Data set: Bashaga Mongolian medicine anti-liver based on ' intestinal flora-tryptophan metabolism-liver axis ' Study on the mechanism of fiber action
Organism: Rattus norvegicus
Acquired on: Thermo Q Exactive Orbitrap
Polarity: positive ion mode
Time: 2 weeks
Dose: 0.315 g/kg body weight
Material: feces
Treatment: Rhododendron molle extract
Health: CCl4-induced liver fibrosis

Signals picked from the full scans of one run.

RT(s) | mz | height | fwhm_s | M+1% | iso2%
611 | 417.2432 | 6.8e5 | 22 | - | -
611 | 376.2842 | 6.0e5 | 13 | - | -
611 | 426.3809 | 4.0e5 | 15 | - | -
613 | 485.3237 | 1.8e6 | 9 | 35 | 29
613 | 203.1795 | 1.6e6 | 11 | - | -
613 | 446.3260 | 1.5e6 | 15 | 28 | -
613 | 207.1744 | 1.5e6 | 11 | - | -
613 | 189.1638 | 1.3e6 | 13 | - | -
613 | 313.2525 | 1.2e6 | 11 | - | -
613 | 358.3314 | 1.1e6 | 9 | - | -
613 | 273.2211 | 1.1e6 | 6 | - | -
613 | 663.4802 | 1.0e6 | 13 | 43 | -
613 | 335.1514 | 1.0e6 | 11 | - | -
613 | 195.1745 | 1.0e6 | 6 | - | -
613 | 471.3461 | 1.0e6 | 9 | 29 | -
613 | 201.1637 | 9.9e5 | 11 | - | -
613 | 149.1326 | 9.3e5 | 11 | - | -
613 | 215.1793 | 8.3e5 | 11 | - | -
613 | 135.1169 | 8.1e5 | 13 | - | -
613 | 352.3208 | 7.5e5 | 11 | - | -
613 | 205.1587 | 7.3e5 | 15 | - | -
613 | 187.1482 | 7.1e5 | 11 | - | -
613 | 259.2056 | 6.3e5 | 13 | - | -
613 | 233.1898 | 6.1e5 | 9 | - | -
613 | 632.4576 | 5.7e5 | 13 | - | -
613 | 173.1327 | 5.3e5 | 13 | - | -
613 | 299.2368 | 5.0e5 | 13 | - | -
613 | 257.1898 | 4.5e5 | 15 | - | -
613 | 479.3729 | 2.8e5 | 9 | - | -
616 | 177.1638 | 1.1e6 | 13 | - | -
616 | 175.1482 | 9.3e5 | 11 | - | -
616 | 231.1744 | 9.1e5 | 9 | - | -
616 | 110.5219 | 8.8e5 | 13 | - | -
616 | 633.4695 | 8.4e5 | 6 | - | -
616 | 161.1325 | 7.3e5 | 15 | - | -
616 | 193.1588 | 6.2e5 | 11 | - | -
616 | 307.2246 | 6.0e5 | 9 | - | -
616 | 147.1169 | 5.7e5 | 15 | - | -
616 | 145.1012 | 5.3e5 | 15 | - | -
616 | 119.0858 | 5.2e5 | 13 | - | -
616 | 271.2055 | 5.0e5 | 11 | - | -
616 | 483.3703 | 4.8e5 | 11 | - | -
616 | 515.3339 | 4.2e5 | 11 | - | -
616 | 123.0919 | 2.5e5 | 38 | - | -
616 | 514.3219 | 2.4e5 | 19 | - | -
618 | 120.0258 | 1.4e6 | 53 | - | -
618 | 443.2976 | 1.1e6 | 9 | - | -
618 | 481.3300 | 9.4e5 | 11 | - | -
618 | 179.1431 | 8.8e5 | 9 | - | -
618 | 201.9757 | 8.2e5 | 47 | - | -
618 | 412.2886 | 6.6e5 | 9 | - | -
618 | 130.1540 | 5.1e5 | 34 | - | -
618 | 251.2369 | 3.6e5 | 11 | - | -
618 | 155.9916 | 2.9e5 | 58 | - | -
618 | 100.0136 | 2.5e5 | 36 | - | -
618 | 108.0232 | 2.0e5 | 19 | - | -
620 | 427.3029 | 1.3e6 | 9 | - | -
620 | 602.4324 | 7.9e5 | 9 | - | -
620 | 177.1274 | 5.6e5 | 6 | - | -
620 | 369.2974 | 3.3e5 | 15 | - | -
620 | 382.2433 | 3.1e5 | 39 | - | -
620 | 374.2246 | 3.0e5 | 41 | - | -
620 | 182.0222 | 3.0e5 | 77 | - | -
620 | 200.2525 | 2.6e5 | 30 | - | -
620 | 181.9882 | 2.4e5 | 30 | - | -
620 | 111.0243 | 2.4e5 | 26 | - | -
620 | 286.9061 | 2.3e5 | 26 | - | -
620 | 493.3288 | 2.3e5 | 22 | - | -
620 | 556.3109 | 2.1e5 | 22 | - | -
622 | 425.3047 | 2.0e6 | 11 | - | -
622 | 151.0754 | 1.2e6 | 9 | - | -
622 | 328.2842 | 1.2e6 | 6 | - | -
622 | 385.3461 | 1.1e6 | 9 | - | -
622 | 165.9829 | 9.2e5 | 101 | - | -
622 | 445.1198 | 8.3e5 | 6 | - | -
622 | 291.2318 | 8.0e5 | 11 | - | -
622 | 397.3828 | 7.9e5 | 47 | 36 | -
622 | 492.4048 | 6.0e5 | 6 | - | -
622 | 153.9933 | 5.5e5 | 36 | - | -
622 | 445.3311 | 3.7e5 | 64 | - | -
622 | 457.2938 | 3.2e5 | 19 | - | -
622 | 603.4040 | 3.1e5 | 30 | - | -
622 | 208.0207 | 2.6e5 | 36 | - | -
622 | 631.3579 | 2.6e5 | 37 | - | -
622 | 167.9861 | 2.2e5 | 19 | - | -
624 | 191.1066 | 2.1e6 | 9 | - | -
624 | 399.2716 | 1.8e6 | 9 | 23 | -
624 | 479.2769 | 1.6e6 | 9 | - | -
624 | 200.2277 | 1.4e6 | 47 | - | -
624 | 367.1888 | 1.3e6 | 9 | - | -
624 | 223.9883 | 1.3e6 | 62 | - | -
624 | 328.3207 | 1.2e6 | 9 | - | -
624 | 367.2816 | 1.0e6 | 6 | - | -
624 | 205.1223 | 8.6e5 | 9 | - | -
624 | 121.0235 | 7.5e5 | 47 | - | -
624 | 115.9644 | 7.5e5 | 47 | - | -
624 | 112.5189 | 7.5e5 | 47 | - | -
624 | 481.2932 | 5.0e5 | 11 | - | -
624 | 178.9908 | 4.5e5 | 64 | - | -
624 | 517.3501 | 3.6e5 | 19 | - | -
624 | 111.0166 | 3.2e5 | 43 | - | -
624 | 282.9103 | 3.0e5 | 51 | - | -
624 | 403.2459 | 2.7e5 | 123 | - | -
624 | 758.5689 | 2.4e5 | 15 | - | -
624 | 475.3782 | 2.1e5 | 26 | - | -
626 | 455.3497 | 2.3e6 | 11 | 24 | 18
626 | 415.3567 | 2.0e6 | 9 | - | -
626 | 245.2261 | 1.6e6 | 21 | 23 | -
626 | 112.5199 | 1.4e6 | 43 | - | -
626 | 111.5193 | 1.3e6 | 47 | - | -
626 | 324.2893 | 1.0e6 | 11 | - | -
626 | 158.9861 | 9.7e5 | 45 | - | -
626 | 397.3464 | 9.0e5 | 9 | - | -
626 | 200.2450 | 7.7e5 | 56 | - | -
626 | 133.5301 | 4.5e5 | 58 | - | -
626 | 365.2682 | 3.9e5 | 9 | - | -
626 | 111.9847 | 3.9e5 | 41 | - | -
626 | 702.2119 | 3.8e5 | 15 | - | -
626 | 395.3668 | 3.2e5 | 49 | - | -
626 | 100.0119 | 2.7e5 | 26 | - | -
626 | 302.3051 | 1.9e5 | 17 | - | -
629 | 156.9907 | 2.5e6 | 45 | - | -
629 | 504.3768 | 2.2e6 | 9 | - | -
629 | 482.3948 | 1.9e6 | 9 | - | -
629 | 350.2899 | 1.5e6 | 13 | - | -
629 | 355.2453 | 1.3e6 | 11 | - | -
629 | 209.0129 | 1.3e6 | 51 | - | -
629 | 380.3155 | 1.1e6 | 9 | - | -
629 | 273.2574 | 8.8e5 | 15 | - | -
629 | 411.3257 | 8.3e5 | 19 | - | -
629 | 446.2641 | 6.3e5 | 19 | 69 | -
629 | 333.2632 | 5.3e5 | 11 | - | -
629 | 108.5179 | 5.2e5 | 62 | - | -
629 | 133.0330 | 3.9e5 | 47 | - | -
629 | 529.3324 | 3.9e5 | 38 | - | -
629 | 340.2844 | 3.3e5 | 15 | - | -
629 | 477.3574 | 2.8e5 | 32 | - | -
629 | 117.9598 | 2.6e5 | 58 | - | -
629 | 507.3686 | 1.9e5 | 24 | - | -
631 | 186.9810 | 1.9e6 | 73 | - | -
631 | 100.5104 | 1.5e6 | 47 | - | -
631 | 143.9809 | 1.5e6 | 53 | - | -
631 | 483.3450 | 1.4e6 | 17 | - | -
631 | 358.2737 | 1.3e6 | 9 | - | -
631 | 132.0353 | 1.0e6 | 51 | - | -
631 | 114.0169 | 6.6e5 | 45 | - | -
631 | 128.9509 | 6.1e5 | 47 | - | -
631 | 284.9107 | 5.8e5 | 52 | - | -
631 | 145.9805 | 4.8e5 | 45 | - | -
631 | 185.0075 | 4.0e5 | 23 | - | -
631 | 243.0021 | 2.1e5 | 28 | - | -
631 | 354.9317 | 2.1e5 | 19 | - | -
631 | 126.0663 | 1.8e5 | 17 | - | -
631 | 475.3412 | 1.8e5 | 17 | - | -
633 | 451.3180 | 2.1e6 | 8 | 28 | -
633 | 367.2994 | 1.4e6 | 8 | - | -
633 | 470.3356 | 1.1e6 | 15 | - | -
633 | 109.5220 | 1.1e6 | 45 | - | -
633 | 138.9953 | 1.0e6 | 62 | - | -
633 | 310.6787 | 9.6e5 | 8 | - | -
633 | 329.2473 | 8.7e5 | 8 | - | -
633 | 235.2055 | 7.8e5 | 6 | - | -
633 | 447.3562 | 7.7e5 | 6 | - | -
633 | 299.2368 | 7.5e5 | 6 | - | -
633 | 339.1986 | 7.1e5 | 9 | - | -
633 | 207.1745 | 5.9e5 | 8 | - | -
633 | 229.1950 | 4.8e5 | 13 | - | -
633 | 165.9909 | 4.3e5 | 41 | - | -
633 | 627.4221 | 3.8e5 | 49 | - | -
633 | 639.5154 | 3.8e5 | 15 | - | -
633 | 368.3157 | 3.7e5 | 13 | - | -
633 | 172.9564 | 3.2e5 | 32 | - | -
633 | 188.9785 | 2.9e5 | 64 | - | -
633 | 485.2492 | 2.9e5 | 60 | - | -
633 | 459.2894 | 2.8e5 | 17 | - | -
633 | 130.9665 | 2.8e5 | 41 | - | -
633 | 528.3176 | 2.7e5 | 23 | - | -
633 | 630.4413 | 2.7e5 | 49 | - | -
635 | 417.2994 | 2.3e6 | 8 | - | -
635 | 177.1638 | 2.3e6 | 8 | - | -
635 | 391.3358 | 1.8e6 | 8 | - | -
635 | 520.4086 | 1.7e6 | 8 | - | -
635 | 429.3361 | 1.7e6 | 17 | 26 | -
635 | 418.3065 | 1.7e6 | 6 | - | -
635 | 501.3557 | 1.4e6 | 8 | 32 | -
635 | 471.3443 | 1.4e6 | 8 | - | -
635 | 245.1899 | 1.3e6 | 8 | - | -
635 | 631.4538 | 1.2e6 | 11 | - | -
635 | 431.3519 | 7.9e5 | 13 | - | -
635 | 559.3973 | 7.5e5 | 13 | - | -
635 | 397.3099 | 7.3e5 | 13 | - | -
635 | 205.1587 | 7.1e5 | 11 | - | -
635 | 313.2525 | 6.4e5 | 8 | - | -
635 | 573.4508 | 5.9e5 | 23 | - | -
635 | 661.4641 | 5.7e5 | 17 | - | -
635 | 259.2055 | 5.4e5 | 11 | - | -
635 | 140.9855 | 4.3e5 | 36 | - | -
635 | 437.3037 | 3.7e5 | 19 | - | -
635 | 224.0115 | 3.4e5 | 13 | - | -
635 | 473.3084 | 3.4e5 | 60 | - | -
635 | 558.3842 | 3.3e5 | 26 | - | -
635 | 459.3832 | 3.2e5 | 23 | - | -
635 | 100.9570 | 3.2e5 | 47 | - | -
635 | 526.5192 | 3.1e5 | 32 | - | -
635 | 804.5295 | 3.0e5 | 13 | - | -
635 | 203.9711 | 3.0e5 | 38 | - | -
635 | 412.3291 | 2.4e5 | 8 | - | -
637 | 390.3000 | 2.3e6 | 8 | 32 | -
637 | 196.0169 | 9.5e5 | 43 | - | -
637 | 540.5351 | 6.2e5 | 11 | - | -
637 | 155.9936 | 5.6e5 | 41 | - | -
637 | 257.2262 | 5.1e5 | 17 | - | -
637 | 504.4412 | 4.9e5 | 11 | - | -
637 | 433.3302 | 4.4e5 | 23 | - | -
637 | 283.2418 | 4.2e5 | 13 | - | -
639 | 469.3290 | 1.7e6 | 13 | - | -
639 | 163.9905 | 1.3e6 | 58 | - | -
639 | 303.2317 | 1.1e6 | 8 | - | -
639 | 179.9855 | 7.6e5 | 58 | - | -
639 | 152.9949 | 7.0e5 | 47 | - | -
639 | 379.3365 | 3.8e5 | 15 | - | -
641 | 191.1065 | 1.3e6 | 6 | - | -
641 | 497.3234 | 1.2e6 | 8 | 41 | -
641 | 423.3258 | 1.1e6 | 13 | - | -
641 | 457.3308 | 1.1e6 | 11 | 33 | -
641 | 140.9956 | 9.1e5 | 62 | - | -
641 | 378.3339 | 8.5e5 | 11 | - | -
641 | 483.3705 | 5.3e5 | 21 | - | -
641 | 142.9836 | 5.1e5 | 49 | - | -
641 | 142.9912 | 4.3e5 | 19 | - | -
641 | 354.2999 | 4.1e5 | 15 | - | -
641 | 200.2218 | 3.6e5 | 53 | - | -
641 | 143.9589 | 3.2e5 | 75 | - | -
643 | 311.2577 | 2.5e6 | 17 | - | -
643 | 573.3333 | 1.5e6 | 9 | - | -
643 | 463.2813 | 1.3e6 | 15 | - | -
643 | 589.4091 | 5.5e5 | 23 | - | -
645 | 333.2397 | 2.1e6 | 19 | 24 | -
645 | 305.2472 | 1.9e6 | 9 | - | -
645 | 313.2732 | 1.7e6 | 11 | - | -
645 | 405.3513 | 1.6e6 | 11 | - | -
645 | 399.3254 | 8.6e5 | 21 | - | -
645 | 663.4224 | 7.5e5 | 24 | - | -
645 | 306.2790 | 7.2e5 | 13 | - | -
645 | 513.3008 | 4.4e5 | 9 | - | -
645 | 116.1436 | 2.0e5 | 32 | - | -
648 | 391.3203 | 1.7e6 | 9 | - | -
648 | 385.3461 | 5.3e5 | 9 | - | -
648 | 292.2633 | 4.7e5 | 13 | - | -
648 | 721.3867 | 4.4e5 | 9 | - | -
648 | 475.2849 | 3.4e5 | 34 | - | -
648 | 606.3880 | 3.3e5 | 11 | - | -
648 | 569.8748 | 3.2e5 | 21 | - | -
648 | 359.1670 | 3.0e5 | 11 | - | -
648 | 200.2555 | 2.2e5 | 19 | - | -
650 | 411.3256 | 1.5e6 | 9 | - | -
650 | 357.2786 | 1.1e6 | 13 | - | -
650 | 309.2784 | 1.1e6 | 15 | - | -
650 | 481.2925 | 8.2e5 | 15 | - | -
650 | 443.3132 | 7.0e5 | 13 | - | -
650 | 567.8989 | 5.1e5 | 17 | - | -
650 | 547.8618 | 4.4e5 | 21 | 64 | -
650 | 221.0119 | 3.8e5 | 49 | - | -
650 | 228.0074 | 3.7e5 | 43 | - | -
650 | 635.4841 | 3.7e5 | 13 | - | -
650 | 271.2418 | 3.7e5 | 23 | - | -
650 | 326.3777 | 2.8e5 | 9 | - | -
650 | 589.9124 | 2.5e5 | 11 | - | -
652 | 110.5221 | 2.3e6 | 68 | - | -
652 | 495.3444 | 1.5e6 | 15 | 29 | -
652 | 545.3828 | 1.1e6 | 24 | 39 | -
652 | 141.9586 | 8.9e5 | 56 | - | -
652 | 485.3236 | 8.3e5 | 17 | - | -
652 | 419.3151 | 5.0e5 | 13 | - | -
652 | 473.3618 | 4.7e5 | 34 | - | -
652 | 153.0110 | 4.5e5 | 62 | - | -
652 | 511.3391 | 4.0e5 | 19 | - | -
652 | 507.2310 | 3.8e5 | 28 | - | -
652 | 200.2527 | 3.5e5 | 30 | - | -
652 | 180.9897 | 3.5e5 | 40 | - | -
652 | 493.3289 | 3.2e5 | 13 | - | -
652 | 691.4803 | 3.1e5 | 11 | - | -
652 | 565.2730 | 2.9e5 | 47 | - | -
652 | 302.3052 | 2.0e5 | 34 | - | -
652 | 270.3002 | 2.0e5 | 17 | - | -
654 | 109.0227 | 1.7e6 | 68 | - | -
654 | 523.3715 | 1.3e6 | 24 | 42 | -
654 | 525.8492 | 5.8e5 | 26 | 59 | -
654 | 130.5334 | 5.6e5 | 66 | - | -
654 | 381.3149 | 5.2e5 | 19 | - | -
654 | 501.8599 | 5.0e5 | 15 | - | -
654 | 495.3085 | 3.7e5 | 17 | - | -
654 | 822.5554 | 3.4e5 | 13 | - | -
654 | 183.9886 | 3.4e5 | 13 | - | -
654 | 455.3339 | 3.2e5 | 15 | - | -
654 | 172.9564 | 2.7e5 | 13 | - | -
654 | 459.3107 | 2.0e5 | 17 | - | -
656 | 456.3210 | 2.0e6 | 13 | - | -
656 | 513.3373 | 1.8e6 | 19 | 30 | 20
656 | 499.2823 | 9.9e5 | 6 | 45 | -
656 | 352.3207 | 9.7e5 | 13 | - | -
656 | 471.3451 | 9.3e5 | 15 | - | -
656 | 376.3204 | 7.3e5 | 9 | - | -
656 | 587.4259 | 6.6e5 | 11 | - | -
656 | 371.2403 | 6.3e5 | 17 | - | -
656 | 662.4099 | 6.1e5 | 62 | - | -
656 | 734.5040 | 5.3e5 | 15 | 75 | -
656 | 503.8358 | 5.1e5 | 34 | - | -
656 | 529.3325 | 4.9e5 | 19 | - | -
656 | 632.4559 | 3.4e5 | 13 | - | -
656 | 641.4383 | 3.0e5 | 28 | - | -
656 | 269.2263 | 2.5e5 | 17 | - | -
656 | 181.9882 | 2.0e5 | 11 | - | -
658 | 615.4587 | 2.2e6 | 24 | 35 | -
658 | 189.1638 | 2.1e6 | 9 | - | -
658 | 439.3194 | 1.9e6 | 17 | 29 | -
658 | 463.3177 | 1.8e6 | 9 | - | -
658 | 613.4433 | 1.7e6 | 17 | 34 | -
658 | 263.2368 | 1.4e6 | 6 | - | -
658 | 217.1952 | 1.3e6 | 9 | - | -
658 | 633.4697 | 1.3e6 | 15 | 47 | -
658 | 690.4770 | 8.4e5 | 13 | - | -
658 | 281.2474 | 7.9e5 | 6 | - | -
658 | 620.5575 | 7.3e5 | 17 | - | -
658 | 565.4094 | 6.8e5 | 9 | - | -
658 | 467.3495 | 6.6e5 | 15 | - | -
658 | 193.1588 | 6.5e5 | 11 | - | -
658 | 629.4382 | 6.4e5 | 19 | - | -
658 | 940.6560 | 6.4e5 | 15 | 57 | -
658 | 646.4509 | 6.4e5 | 13 | 49 | -
658 | 611.4269 | 5.8e5 | 21 | - | -
658 | 573.4129 | 5.6e5 | 13 | - | -
658 | 665.4947 | 5.0e5 | 19 | - | -
658 | 602.4269 | 4.9e5 | 36 | - | -
658 | 406.3294 | 4.5e5 | 28 | - | -
658 | 376.1934 | 4.4e5 | 9 | - | -
658 | 245.2258 | 4.4e5 | 15 | - | -
658 | 984.6815 | 4.3e5 | 15 | - | -
658 | 659.4487 | 4.0e5 | 26 | - | -
658 | 231.2108 | 3.5e5 | 17 | - | -
658 | 901.5850 | 3.5e5 | 17 | - | -
658 | 598.5759 | 3.3e5 | 13 | - | -
658 | 465.1648 | 3.2e5 | 43 | - | -
658 | 651.4068 | 3.1e5 | 15 | - | -
658 | 607.3814 | 3.0e5 | 9 | - | -
658 | 243.2107 | 2.9e5 | 26 | - | -
658 | 721.5761 | 2.9e5 | 24 | - | -
658 | 576.4959 | 2.5e5 | 15 | - | -
658 | 409.3825 | 2.5e5 | 34 | - | -
660 | 339.2892 | 2.2e6 | 9 | - | -
660 | 543.3973 | 1.2e6 | 9 | - | -
660 | 896.6299 | 8.4e5 | 19 | 56 | -
660 | 421.3093 | 7.4e5 | 9 | - | -
660 | 513.3199 | 6.5e5 | 11 | 54 | -
660 | 643.4535 | 6.4e5 | 17 | - | -
660 | 312.2610 | 5.4e5 | 26 | - | -
660 | 445.2770 | 3.6e5 | 47 | - | -
660 | 447.3832 | 3.3e5 | 19 | - | -
660 | 111.0669 | 3.1e5 | 58 | - | -
660 | 474.3481 | 2.6e5 | 15 | - | -
660 | 571.3980 | 2.2e5 | 15 | - | -
660 | 543.2913 | 2.0e5 | 28 | - | -
663 | 479.3488 | 2.2e6 | 13 | 29 | -
663 | 492.4047 | 1.8e6 | 9 | - | -
663 | 475.3779 | 1.7e6 | 9 | - | -
663 | 423.3259 | 1.1e6 | 9 | - | -
663 | 457.3676 | 1.0e6 | 11 | - | -
663 | 469.2924 | 8.3e5 | 9 | - | -
663 | 415.3206 | 5.9e5 | 11 | - | -
663 | 123.1170 | 5.7e5 | 13 | - | -
663 | 419.3516 | 3.6e5 | 17 | - | -
663 | 507.3674 | 2.4e5 | 21 | - | -
665 | 501.2974 | 2.1e6 | 9 | - | -
665 | 521.3844 | 1.8e6 | 9 | 51 | -
665 | 621.4692 | 1.6e6 | 9 | - | -
665 | 413.3408 | 1.3e6 | 9 | - | -
665 | 852.6034 | 1.1e6 | 21 | 40 | -
665 | 421.3460 | 5.1e5 | 9 | - | -
665 | 435.3468 | 3.8e5 | 9 | - | -
665 | 556.4052 | 2.5e5 | 21 | - | -
665 | 777.5748 | 2.4e5 | 21 | - | -
665 | 461.3043 | 2.4e5 | 9 | - | -
667 | 356.3156 | 1.8e6 | 9 | - | -
667 | 399.3984 | 1.3e6 | 41 | 41 | -
667 | 808.5766 | 1.2e6 | 19 | 53 | -
667 | 499.8728 | 1.2e6 | 6 | - | -
667 | 661.4065 | 1.2e6 | 64 | - | -
667 | 383.3128 | 1.2e6 | 11 | - | -
667 | 369.2608 | 8.8e5 | 9 | - | -
667 | 130.1540 | 7.8e5 | 53 | - | -
667 | 364.3052 | 7.5e5 | 9 | - | -
667 | 527.3161 | 4.7e5 | 9 | 44 | -
667 | 813.5321 | 3.3e5 | 24 | - | -
667 | 512.3790 | 2.4e5 | 21 | - | -
667 | 403.2456 | 2.0e5 | 15 | - | -
669 | 479.8351 | 2.2e6 | 6 | 61 | -
669 | 369.2972 | 1.9e6 | 6 | - | -
669 | 386.3625 | 1.6e6 | 9 | 24 | -
669 | 200.2278 | 1.5e6 | 66 | - | -
669 | 319.2629 | 1.2e6 | 13 | - | -
